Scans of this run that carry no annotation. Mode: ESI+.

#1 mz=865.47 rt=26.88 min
Mz = [316.76,334.40,348.52,351.07,352.20,362.66,366.32,375.36,379.33,380.22,380.90,385.73,393.45,394.39,474.20,474.96,476.19,477.57,479.10,480.85,482.81,484.80,485.43,486.69,487.56,489.47,490.23,491.14,492.17,493.13,503.68,505.08,506.28,507.54,691.38,865.08]
RelativeIntensity = [65,91,62,10,51,10,29,6,17,43,9,10,11,10,14,603,12,10,8,9,17,19,10,39,21,49,17,61,241,9,25,113,567,12,6,999]

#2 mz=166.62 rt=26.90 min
Mz = [92.76,95.63,104.66,110.40,111.04,119.96,134.64,147.84,148.83,150.61,166.61]
RelativeIntensity = [12,18,29,14,42,155,187,53,999,28,154]

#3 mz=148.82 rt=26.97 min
Mz = [102.64,116.40,129.62,130.55,134.47,148.81]
RelativeIntensity = [26,592,49,19,134,999]

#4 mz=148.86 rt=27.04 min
Mz = [101.34,114.86,115.98,116.61,131.26,133.80,134.52,148.80]
RelativeIntensity = [21,67,106,753,36,39,194,999]

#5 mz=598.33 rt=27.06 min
Mz = [193.84,241.25,242.34,249.73,278.70,298.08,298.89,299.73,304.59,305.53,306.63,353.57,354.89,355.84,361.74,362.52,372.15,386.27,387.31,409.49,410.38,411.20,417.29,418.10,466.84,467.88,484.31,485.38,498.13,499.12,500.37,541.47,542.09,578.86,579.79,580.78]
RelativeIntensity = [53,24,36,89,35,37,81,37,23,134,39,25,182,30,290,74,25,83,38,31,113,82,126,543,38,48,60,404,42,38,30,999,225,81,150,53]

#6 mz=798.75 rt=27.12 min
Mz = [304.97,605.47,618.38,655.31,683.25,789.42,799.00]
RelativeIntensity = [681,770,895,999,646,255,562]

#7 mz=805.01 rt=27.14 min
Mz = [412.31,412.97,414.02,414.84,419.73,605.13,609.20,614.36,642.16,704.01,713.76,759.24,787.11]
RelativeIntensity = [24,999,880,33,12,51,97,35,63,86,56,12,24]

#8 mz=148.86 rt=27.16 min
Mz = [72.42,86.86,104.73,114.06,115.75,116.51,127.41,130.54,134.50,148.87]
RelativeIntensity = [17,27,26,34,30,669,18,27,128,999]

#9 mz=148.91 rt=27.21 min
Mz = [72.70,85.64,102.49,106.50,115.80,116.60,131.83,134.46,148.83]
RelativeIntensity = [52,21,38,35,96,996,31,224,999]

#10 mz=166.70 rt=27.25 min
Mz = [119.85,120.58,133.57,134.62,138.85,148.18,148.86,149.53,152.54,163.10,166.81]
RelativeIntensity = [38,113,40,65,38,109,999,62,31,104,60]

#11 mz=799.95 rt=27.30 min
Mz = [425.25,575.15,642.05,671.34,736.13,755.27,756.56,775.11,782.16]
RelativeIntensity = [574,788,638,637,999,249,910,871,319]

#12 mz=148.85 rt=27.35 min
Mz = [72.82,101.66,115.65,116.54,119.76,130.18,134.35,148.82]
RelativeIntensity = [38,52,71,820,28,21,232,999]

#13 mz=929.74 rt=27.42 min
Mz = [352.15,399.12,422.47,430.90,490.71,523.07,538.92,541.48,556.77,576.72,603.22,616.86,647.30,733.53,734.67,742.64,785.09,815.08,815.98,817.28,821.24,853.36,878.57,884.80,886.37,903.77,911.35,929.90]
RelativeIntensity = [255,170,333,193,160,934,949,57,103,110,209,301,72,255,410,138,153,161,278,699,328,92,753,122,454,62,999,522]

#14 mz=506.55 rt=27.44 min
Mz = [148.97,262.77,272.08,278.74,285.94,298.60,325.81,327.54,334.48,346.84,351.07,357.08,366.03,368.99,370.70,379.53,390.72,393.68,394.85,409.94,412.09,418.28,420.94,426.17,433.75,434.92,437.38,440.88,441.60,445.61,456.57,461.21,462.20,474.70,489.82,506.15]
RelativeIntensity = [116,71,181,136,257,151,162,422,154,163,946,137,132,405,848,594,226,818,659,815,340,338,368,149,115,177,187,163,337,208,234,242,72,335,185,999]

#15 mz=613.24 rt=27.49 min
Mz = [200.02,300.50,321.37,356.47,357.81,361.11,373.97,376.99,386.74,429.31,432.01,432.71,441.87,473.47,498.48,517.46,532.09,573.18,575.05,575.83,610.95,611.71,612.91]
RelativeIntensity = [922,129,367,460,130,235,169,185,367,123,726,357,144,563,151,267,111,999,52,195,309,654,710]

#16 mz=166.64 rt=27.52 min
Mz = [119.81,121.04,122.63,133.59,148.77,162.80,164.49,166.73]
RelativeIntensity = [251,87,19,10,999,275,39,211]

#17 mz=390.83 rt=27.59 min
Mz = [112.58,120.82,148.85,162.90,165.81,166.65,180.63,259.47,260.28,278.01,278.65,292.82]
RelativeIntensity = [16,10,999,47,20,508,45,12,190,71,634,13]

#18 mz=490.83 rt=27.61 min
Mz = [244.55,248.58,265.72,266.61,280.30,284.19,295.56,298.28,350.58,377.63,378.68,388.10,391.72,393.71,396.09,404.22,407.38,408.38,409.21,409.98,439.98,442.73,491.04]
RelativeIntensity = [23,61,27,541,79,26,10,55,15,19,999,10,18,60,27,14,52,32,53,154,19,14,37]

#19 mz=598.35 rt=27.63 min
Mz = [177.70,242.58,250.03,298.43,299.22,305.58,306.25,352.51,354.69,362.11,362.73,372.39,386.28,390.80,391.71,410.30,411.05,417.86,418.78,433.70,463.06,466.79,467.62,481.58,484.00,485.30,485.97,497.44,498.17,499.61,541.39,542.00,578.94,579.96,580.78,595.03]
RelativeIntensity = [27,44,90,74,104,289,198,53,270,340,67,29,53,36,27,109,145,622,102,61,37,75,72,91,52,267,93,46,112,90,999,424,117,191,30,44]

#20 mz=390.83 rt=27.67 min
Mz = [112.51,148.86,162.86,166.61,180.64,259.13,260.35,277.96,278.64]
RelativeIntensity = [40,999,50,496,55,10,144,56,621]

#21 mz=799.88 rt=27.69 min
Mz = [382.53,408.95,439.89,525.13,557.10,642.18,684.78,730.91,776.04,778.94,800.15]
RelativeIntensity = [501,402,103,173,56,542,186,999,180,173,689]

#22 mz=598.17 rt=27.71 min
Mz = [177.62,193.58,242.47,249.70,298.53,299.28,305.77,306.57,354.49,355.26,360.96,361.80,372.17,390.56,401.88,402.51,410.36,411.19,417.78,418.56,456.05,466.67,467.88,483.36,484.06,485.11,485.91,497.44,498.39,499.35,541.34,542.13,578.89,579.92,580.77,596.49]
RelativeIntensity = [28,56,44,83,91,55,200,31,194,61,35,285,51,33,40,59,110,95,336,90,40,75,47,33,44,254,117,33,57,54,999,94,104,107,33,36]

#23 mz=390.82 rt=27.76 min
Mz = [112.61,148.86,162.83,166.04,166.65,180.62,258.44,259.41,260.40,278.64]
RelativeIntensity = [39,999,61,32,599,44,13,12,249,836]

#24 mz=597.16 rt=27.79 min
Mz = [186.57,193.40,242.49,249.51,278.67,296.86,298.18,304.66,305.62,350.60,354.36,360.28,361.54,368.28,386.00,390.65,401.83,407.74,409.59,410.37,414.44,417.43,440.39,454.57,462.49,466.65,480.50,484.19,484.92,497.22,498.31,541.11,578.95,579.68,588.30,593.59]
RelativeIntensity = [67,99,183,275,95,63,152,84,454,49,602,62,841,86,88,80,88,50,61,100,62,399,50,46,56,363,155,403,428,57,309,999,749,105,51,81]

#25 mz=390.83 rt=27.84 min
Mz = [110.47,112.49,148.90,162.80,166.59,180.64,259.65,260.46,277.77,278.64]
RelativeIntensity = [10,37,999,37,623,45,37,155,34,812]

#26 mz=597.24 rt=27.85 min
Mz = [186.37,193.65,242.41,249.73,278.67,298.31,305.48,328.30,336.56,354.31,355.34,361.03,361.72,368.50,371.92,386.29,390.16,410.57,417.70,440.16,448.43,462.82,466.67,467.66,480.55,483.55,484.70,485.49,496.73,497.62,498.35,499.19,541.10,578.89,579.95,587.60]
RelativeIntensity = [140,145,78,185,68,461,330,68,49,446,62,161,999,47,114,174,54,140,754,75,79,68,319,148,52,56,326,145,65,157,316,49,708,346,125,47]

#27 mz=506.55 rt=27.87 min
Mz = [171.62,205.47,206.61,249.80,282.77,290.16,311.36,334.34,343.34,351.10,361.08,365.79,375.50,379.30,380.45,382.83,386.30,389.76,390.56,391.97,393.09,393.75,395.58,402.55,424.30,425.97,427.17,441.99,442.64,448.81,449.74,475.92,483.08,490.90,491.72,506.95]
RelativeIntensity = [130,141,115,150,194,92,279,87,436,116,157,146,216,372,245,215,116,106,159,392,456,501,94,206,252,283,319,90,999,193,294,440,181,129,845,325]

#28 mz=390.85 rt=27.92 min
Mz = [111.85,112.54,148.87,162.89,166.62,180.71,259.25,260.35,278.57]
RelativeIntensity = [10,39,999,16,503,39,19,203,645]

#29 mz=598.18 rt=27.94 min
Mz = [186.56,242.60,249.55,298.34,299.04,305.53,306.25,345.91,352.32,354.36,354.99,355.79,361.68,362.49,372.35,386.42,390.73,402.15,410.36,411.31,417.80,466.78,467.91,468.86,480.54,481.79,484.43,485.29,485.97,498.34,499.39,541.38,542.10,578.89,579.97,598.20]
RelativeIntensity = [42,82,93,97,100,105,205,40,35,199,77,39,441,92,82,80,73,55,91,68,553,59,44,37,36,46,73,302,98,110,106,999,174,265,130,43]

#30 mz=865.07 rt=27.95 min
Mz = [316.92,332.17,334.41,335.02,348.04,348.65,351.16,352.33,361.23,365.10,365.99,411.66,474.21,474.92,475.99,485.48,486.75,487.64,490.17,491.13,491.86,492.47,494.73,498.56,504.04,504.96,506.19,507.06,592.56,669.22,694.16,695.50,772.60,784.46,804.75,865.11]
RelativeIntensity = [126,56,117,33,17,54,56,47,15,35,79,13,17,915,16,19,164,13,84,140,197,75,13,33,26,95,999,23,26,17,41,18,31,18,15,652]

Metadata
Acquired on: LCQ Advantage
Preparation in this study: Culture extracts fractionated into seven fractions (A-G), each run in triplicate; LC-MS/MS on an LCQ Advantage ion trap.
Sample: run type: medium control; treatment: untreated
Dataset: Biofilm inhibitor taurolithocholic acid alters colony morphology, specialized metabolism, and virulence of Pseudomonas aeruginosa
